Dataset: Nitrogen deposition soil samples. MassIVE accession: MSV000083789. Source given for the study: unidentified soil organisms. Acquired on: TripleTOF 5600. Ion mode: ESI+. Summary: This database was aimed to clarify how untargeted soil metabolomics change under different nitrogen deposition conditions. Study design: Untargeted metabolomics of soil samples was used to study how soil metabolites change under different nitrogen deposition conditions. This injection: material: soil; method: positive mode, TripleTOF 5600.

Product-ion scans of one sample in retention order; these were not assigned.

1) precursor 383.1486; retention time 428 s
(84.9566 m/z, 8)
(88.0753 m/z, 14)
(88.1102 m/z, 11)
(88.1191 m/z, 3)
(107.0513 m/z, 13)
(119.0827 m/z, 13)
(137.0598 m/z, 14)
(147.0758 m/z, 7)
(174.0670 m/z, 8)
(177.0802 m/z, 8)
(185.1007 m/z, 8)
(213.0864 m/z, 9)
(231.0975 m/z, 64)
(231.1062 m/z, 39)
(247.0989 m/z, 24)
(259.1018 m/z, 20)
(319.2157 m/z, 73)
(365.2084 m/z, 41)
(365.2260 m/z, 17)
(383.1468 m/z, 100)

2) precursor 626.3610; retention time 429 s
(86.0971 m/z, 3)
(107.0503 m/z, 6)
(121.0980 m/z, 4)
(131.1053 m/z, 4)
(133.0642 m/z, 7)
(141.1282 m/z, 4)
(147.0841 m/z, 5)
(171.0807 m/z, 3)
(177.0905 m/z, 7)
(203.1095 m/z, 5)
(237.1517 m/z, 10)
(261.2207 m/z, 10)
(278.2583 m/z, 4)
(279.2331 m/z, 17)
(280.2331 m/z, 23)
(280.2660 m/z, 8)
(296.2611 m/z, 87)
(297.2593 m/z, 48)
(297.2877 m/z, 3)
(318.2410 m/z, 100)
(331.1801 m/z, 10)
(343.1578 m/z, 5)

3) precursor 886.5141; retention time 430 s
(147.0656 m/z, 5)
(253.1975 m/z, 7)
(271.2027 m/z, 4)
(283.2501 m/z, 2)
(293.1232 m/z, 7)
(309.1187 m/z, 2)
(397.3127 m/z, 14)
(415.3194 m/z, 13)
(577.3694 m/z, 3)
(725.3666 m/z, 4)
(737.4880 m/z, 2)
(869.4786 m/z, 100)

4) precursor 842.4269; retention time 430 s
(85.0650 m/z, 12)
(137.0602 m/z, 14)
(147.0452 m/z, 19)
(161.0593 m/z, 13)
(179.0675 m/z, 28)
(199.0818 m/z, 14)
(307.0924 m/z, 29)
(317.1372 m/z, 91)
(318.2438 m/z, 17)
(323.1275 m/z, 22)
(339.1236 m/z, 58)
(393.1698 m/z, 17)
(425.1835 m/z, 19)
(427.1812 m/z, 10)
(441.1930 m/z, 100)
(459.1579 m/z, 10)
(459.2094 m/z, 19)
(547.3492 m/z, 25)
(557.3409 m/z, 11)
(565.5370 m/z, 11)
(589.2424 m/z, 12)
(825.3151 m/z, 14)

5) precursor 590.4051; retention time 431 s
(111.0446 m/z, 8)
(121.0670 m/z, 14)
(161.0673 m/z, 4)
(167.1155 m/z, 27)
(168.1413 m/z, 56)
(173.0829 m/z, 21)
(191.1792 m/z, 4)
(201.1117 m/z, 18)
(255.1692 m/z, 5)
(280.2045 m/z, 11)
(295.1594 m/z, 22)
(296.2609 m/z, 42)
(308.1895 m/z, 8)
(320.2564 m/z, 17)
(373.1865 m/z, 44)
(427.2877 m/z, 7)
(435.3279 m/z, 20)
(453.3367 m/z, 21)
(555.3337 m/z, 23)
(572.8933 m/z, 31)
(573.2844 m/z, 100)
(590.4045 m/z, 23)

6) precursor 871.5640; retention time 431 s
(129.0585 m/z, 4)
(193.0892 m/z, 12)
(253.2045 m/z, 5)
(278.2501 m/z, 10)
(279.2332 m/z, 26)
(295.3274 m/z, 3)
(296.2605 m/z, 100)
(323.1229 m/z, 13)
(382.2574 m/z, 3)
(398.3067 m/z, 3)
(416.3271 m/z, 3)
(425.2067 m/z, 6)
(438.1956 m/z, 3)
(457.2226 m/z, 9)
(457.2411 m/z, 3)
(472.2859 m/z, 6)
(576.3151 m/z, 9)
(618.3823 m/z, 5)
(722.4404 m/z, 5)
(722.4765 m/z, 4)
(722.5031 m/z, 16)
(871.5627 m/z, 25)

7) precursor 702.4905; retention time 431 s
(219.0989 m/z, 11)
(247.1236 m/z, 12)
(278.2526 m/z, 12)
(296.2522 m/z, 14)
(296.2614 m/z, 10)
(315.2110 m/z, 10)
(326.2405 m/z, 13)
(360.2279 m/z, 14)
(384.3134 m/z, 11)
(384.3318 m/z, 16)
(385.3275 m/z, 37)
(407.2243 m/z, 15)
(407.2614 m/z, 19)
(473.3076 m/z, 22)
(541.3238 m/z, 13)
(649.4199 m/z, 9)
(666.6071 m/z, 70)
(667.3958 m/z, 19)
(667.4359 m/z, 10)
(684.5984 m/z, 15)
(684.6196 m/z, 19)
(685.4572 m/z, 100)

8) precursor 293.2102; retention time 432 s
(67.0540 m/z, 19)
(101.0590 m/z, 69)
(108.0536 m/z, 71)
(117.0703 m/z, 74)
(121.0644 m/z, 100)

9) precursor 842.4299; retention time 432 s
(161.0594 m/z, 59)
(179.0692 m/z, 79)
(199.0803 m/z, 37)
(263.1205 m/z, 28)
(279.1156 m/z, 19)
(297.1075 m/z, 22)
(301.1461 m/z, 44)
(317.1405 m/z, 76)
(323.1279 m/z, 100)
(339.1245 m/z, 55)
(423.1843 m/z, 52)
(425.1971 m/z, 29)
(441.1751 m/z, 24)
(441.2010 m/z, 19)
(483.1633 m/z, 51)
(585.2526 m/z, 73)
(603.2275 m/z, 28)
(687.2964 m/z, 27)
(687.3244 m/z, 51)
(705.3397 m/z, 25)
(825.4107 m/z, 20)
(842.4258 m/z, 40)

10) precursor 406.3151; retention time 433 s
(57.0342 m/z, 3)
(80.0511 m/z, 6)
(91.0514 m/z, 4)
(95.0880 m/z, 12)
(105.0688 m/z, 3)
(107.0881 m/z, 21)
(109.0985 m/z, 2)
(121.1004 m/z, 7)
(135.1185 m/z, 48)
(147.0785 m/z, 22)
(148.0815 m/z, 11)
(149.0869 m/z, 6)
(167.1429 m/z, 3)
(179.0802 m/z, 6)
(181.1597 m/z, 12)
(233.1316 m/z, 10)
(297.2360 m/z, 37)
(297.2549 m/z, 16)
(353.2737 m/z, 49)
(371.2424 m/z, 9)
(371.2759 m/z, 100)

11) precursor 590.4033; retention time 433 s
(67.0569 m/z, 3)
(86.0989 m/z, 13)
(111.0494 m/z, 11)
(121.1082 m/z, 7)
(129.0521 m/z, 5)
(155.0677 m/z, 15)
(167.1183 m/z, 11)
(173.0797 m/z, 4)
(188.0537 m/z, 3)
(195.1120 m/z, 20)
(201.1063 m/z, 12)
(249.1874 m/z, 10)
(278.2421 m/z, 10)
(296.2537 m/z, 23)
(314.2164 m/z, 4)
(320.2477 m/z, 36)
(373.1894 m/z, 4)
(421.2888 m/z, 13)
(425.2292 m/z, 13)
(495.3421 m/z, 18)
(501.2325 m/z, 18)
(573.3013 m/z, 100)

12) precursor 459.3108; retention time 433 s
(55.0565 m/z, 3)
(81.0692 m/z, 3)
(113.0230 m/z, 30)
(135.0498 m/z, 5)
(153.0560 m/z, 2)
(165.1294 m/z, 5)
(167.0706 m/z, 74)
(195.1041 m/z, 4)
(221.1165 m/z, 12)
(235.1339 m/z, 4)
(261.1479 m/z, 4)
(301.1824 m/z, 11)
(423.2850 m/z, 8)
(423.2948 m/z, 5)
(441.3024 m/z, 100)

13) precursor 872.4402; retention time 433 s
(85.0631 m/z, 9)
(161.0592 m/z, 16)
(191.0689 m/z, 5)
(207.0640 m/z, 42)
(209.0869 m/z, 28)
(225.0784 m/z, 16)
(289.1350 m/z, 9)
(289.1539 m/z, 21)
(293.1343 m/z, 15)
(309.1213 m/z, 15)
(309.1364 m/z, 100)
(433.1663 m/z, 7)
(471.2109 m/z, 11)
(837.4275 m/z, 10)

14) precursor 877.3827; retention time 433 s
(75.0498 m/z, 5)
(121.0639 m/z, 6)
(207.0620 m/z, 15)
(318.2389 m/z, 19)
(545.1708 m/z, 24)
(775.3293 m/z, 33)
(775.3456 m/z, 47)
(877.3702 m/z, 100)

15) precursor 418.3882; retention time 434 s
(55.0540 m/z, 3)
(107.0796 m/z, 3)
(111.0421 m/z, 11)
(122.0934 m/z, 2)
(129.0530 m/z, 6)
(149.1362 m/z, 4)
(201.1115 m/z, 13)
(258.2686 m/z, 4)
(312.3234 m/z, 9)
(356.3544 m/z, 65)
(401.2260 m/z, 20)
(418.3920 m/z, 100)

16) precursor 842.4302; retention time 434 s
(131.0514 m/z, 14)
(147.0477 m/z, 12)
(161.0624 m/z, 49)
(163.0737 m/z, 14)
(179.0726 m/z, 36)
(199.0774 m/z, 43)
(279.1339 m/z, 13)
(289.1444 m/z, 17)
(291.1080 m/z, 26)
(301.1458 m/z, 18)
(321.1117 m/z, 12)
(323.1292 m/z, 40)
(393.1721 m/z, 45)
(423.1599 m/z, 10)
(423.1823 m/z, 42)
(424.1822 m/z, 10)
(424.1986 m/z, 10)
(425.2043 m/z, 17)
(451.1480 m/z, 25)
(483.1819 m/z, 37)
(585.2595 m/z, 100)
(687.3267 m/z, 31)

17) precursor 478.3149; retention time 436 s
(95.0838 m/z, 6)
(107.0470 m/z, 46)
(131.1070 m/z, 58)
(147.0810 m/z, 27)
(181.0791 m/z, 34)
(223.1709 m/z, 8)
(227.1043 m/z, 9)
(231.1214 m/z, 26)
(237.1490 m/z, 100)
(400.2043 m/z, 11)
(425.3363 m/z, 12)
(443.3624 m/z, 36)

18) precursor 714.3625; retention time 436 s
(107.0519 m/z, 18)
(117.0894 m/z, 75)
(133.0685 m/z, 100)
(163.0751 m/z, 44)
(251.0998 m/z, 73)
(265.1274 m/z, 38)
(307.1234 m/z, 61)
(318.2360 m/z, 41)
(330.3439 m/z, 21)
(439.2144 m/z, 24)

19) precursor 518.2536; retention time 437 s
(69.0743 m/z, 9)
(80.0506 m/z, 40)
(91.0567 m/z, 9)
(119.0518 m/z, 13)
(135.0446 m/z, 24)
(137.0598 m/z, 11)
(149.0591 m/z, 6)
(163.0373 m/z, 10)
(163.0461 m/z, 4)
(184.0737 m/z, 33)
(191.0374 m/z, 16)
(203.1003 m/z, 33)
(203.1708 m/z, 10)
(205.1153 m/z, 33)
(205.1288 m/z, 22)
(207.1196 m/z, 10)
(219.1013 m/z, 7)
(225.0813 m/z, 14)
(233.0795 m/z, 11)
(371.1561 m/z, 4)
(383.1477 m/z, 21)
(439.2145 m/z, 100)

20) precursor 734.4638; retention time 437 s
(95.0844 m/z, 3)
(127.1177 m/z, 3)
(169.1234 m/z, 13)
(203.1124 m/z, 6)
(233.2304 m/z, 2)
(279.2231 m/z, 5)
(279.2357 m/z, 9)
(296.2462 m/z, 18)
(296.2599 m/z, 100)
(296.2800 m/z, 7)
(318.2346 m/z, 20)
(330.3315 m/z, 60)
(330.3521 m/z, 4)
(330.3695 m/z, 3)
(345.1518 m/z, 3)
(379.1168 m/z, 8)
(393.1336 m/z, 6)
(439.1982 m/z, 68)
(717.3549 m/z, 15)
(734.4691 m/z, 34)

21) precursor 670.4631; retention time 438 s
(83.0481 m/z, 7)
(91.0554 m/z, 5)
(245.2295 m/z, 16)
(263.2414 m/z, 25)
(280.2604 m/z, 55)
(296.2520 m/z, 36)
(298.2733 m/z, 9)
(373.3007 m/z, 5)
(374.3644 m/z, 20)
(375.3571 m/z, 10)
(609.3339 m/z, 100)

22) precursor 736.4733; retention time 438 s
(85.0992 m/z, 2)
(161.1370 m/z, 5)
(198.1827 m/z, 5)
(205.1253 m/z, 4)
(245.2241 m/z, 10)
(280.2621 m/z, 27)
(296.2618 m/z, 19)
(298.2757 m/z, 17)
(303.0871 m/z, 7)
(315.0928 m/z, 2)
(330.3399 m/z, 16)
(343.1054 m/z, 2)
(371.1343 m/z, 7)
(383.1470 m/z, 23)
(439.2075 m/z, 100)
(439.2506 m/z, 13)
(439.3239 m/z, 8)
(681.1890 m/z, 13)
(681.2437 m/z, 15)

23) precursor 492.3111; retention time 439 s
(91.0539 m/z, 14)
(105.0692 m/z, 49)
(107.0503 m/z, 53)
(116.9699 m/z, 9)
(121.0629 m/z, 22)
(131.0494 m/z, 15)
(131.0866 m/z, 10)
(133.0643 m/z, 78)
(145.0667 m/z, 49)
(157.0672 m/z, 9)
(159.0807 m/z, 23)
(163.0753 m/z, 100)
(171.0796 m/z, 11)
(189.0865 m/z, 24)
(195.0392 m/z, 47)
(207.1097 m/z, 20)
(237.0980 m/z, 11)
(239.1015 m/z, 11)
(307.1329 m/z, 17)
(325.1385 m/z, 20)
(325.1545 m/z, 9)
(439.3262 m/z, 14)

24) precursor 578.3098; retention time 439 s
(113.0591 m/z, 10)
(130.0642 m/z, 100)
(165.0513 m/z, 2)
(173.0871 m/z, 9)
(261.2220 m/z, 3)
(293.1087 m/z, 8)
(308.1554 m/z, 6)
(416.2174 m/z, 6)
(578.3065 m/z, 11)

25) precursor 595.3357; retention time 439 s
(85.0653 m/z, 13)
(95.0847 m/z, 10)
(113.0591 m/z, 21)
(130.0668 m/z, 17)
(155.0694 m/z, 10)
(173.0818 m/z, 60)
(182.0984 m/z, 38)
(245.2241 m/z, 39)
(263.2436 m/z, 39)
(279.2253 m/z, 12)
(280.2646 m/z, 100)
(281.2484 m/z, 50)
(296.2617 m/z, 27)
(297.2599 m/z, 29)
(298.2734 m/z, 92)
(300.2686 m/z, 17)
(311.1263 m/z, 15)
(376.1842 m/z, 12)
(380.1945 m/z, 21)
(416.2102 m/z, 15)
(461.1969 m/z, 11)
(595.3419 m/z, 15)

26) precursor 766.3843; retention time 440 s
(99.0412 m/z, 18)
(135.1228 m/z, 28)
(145.0659 m/z, 22)
(161.0573 m/z, 15)
(179.0756 m/z, 93)
(291.0993 m/z, 72)
(311.1304 m/z, 21)
(323.1344 m/z, 97)
(327.1365 m/z, 44)
(383.1401 m/z, 12)
(383.1620 m/z, 47)
(398.1386 m/z, 72)
(577.5219 m/z, 87)
(766.3867 m/z, 100)

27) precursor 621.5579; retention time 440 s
(95.0845 m/z, 13)
(105.0690 m/z, 3)
(107.0867 m/z, 3)
(109.1051 m/z, 11)
(161.1218 m/z, 14)
(175.1132 m/z, 11)
(243.2135 m/z, 21)
(261.2288 m/z, 4)
(279.2288 m/z, 48)
(296.2544 m/z, 100)
(308.2943 m/z, 24)

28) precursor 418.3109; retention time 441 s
(46.0670 m/z, 12)
(82.0731 m/z, 3)
(95.0859 m/z, 14)
(101.0593 m/z, 14)
(111.0433 m/z, 33)
(129.0547 m/z, 22)
(135.1195 m/z, 16)
(139.1178 m/z, 12)
(181.1197 m/z, 9)
(201.1120 m/z, 35)
(311.1566 m/z, 6)
(383.2818 m/z, 100)
(401.2218 m/z, 64)

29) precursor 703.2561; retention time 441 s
(95.0852 m/z, 2)
(228.1542 m/z, 4)
(296.2542 m/z, 8)
(298.2670 m/z, 4)
(351.1224 m/z, 4)
(364.1421 m/z, 3)
(387.3401 m/z, 3)
(405.2670 m/z, 1)
(481.1829 m/z, 9)
(601.2463 m/z, 4)
(667.4484 m/z, 4)
(667.5807 m/z, 4)
(667.6011 m/z, 18)
(667.6227 m/z, 7)
(668.4212 m/z, 6)
(668.6147 m/z, 1)
(668.6349 m/z, 4)
(703.2555 m/z, 100)

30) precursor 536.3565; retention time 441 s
(87.0465 m/z, 9)
(123.1170 m/z, 3)
(139.0579 m/z, 8)
(147.0674 m/z, 31)
(173.0782 m/z, 3)
(266.9857 m/z, 4)
(281.0287 m/z, 8)
(281.0499 m/z, 100)
(281.0730 m/z, 4)
(326.9661 m/z, 12)
(341.0226 m/z, 9)
(408.0984 m/z, 14)
(483.3109 m/z, 10)
(503.1083 m/z, 34)
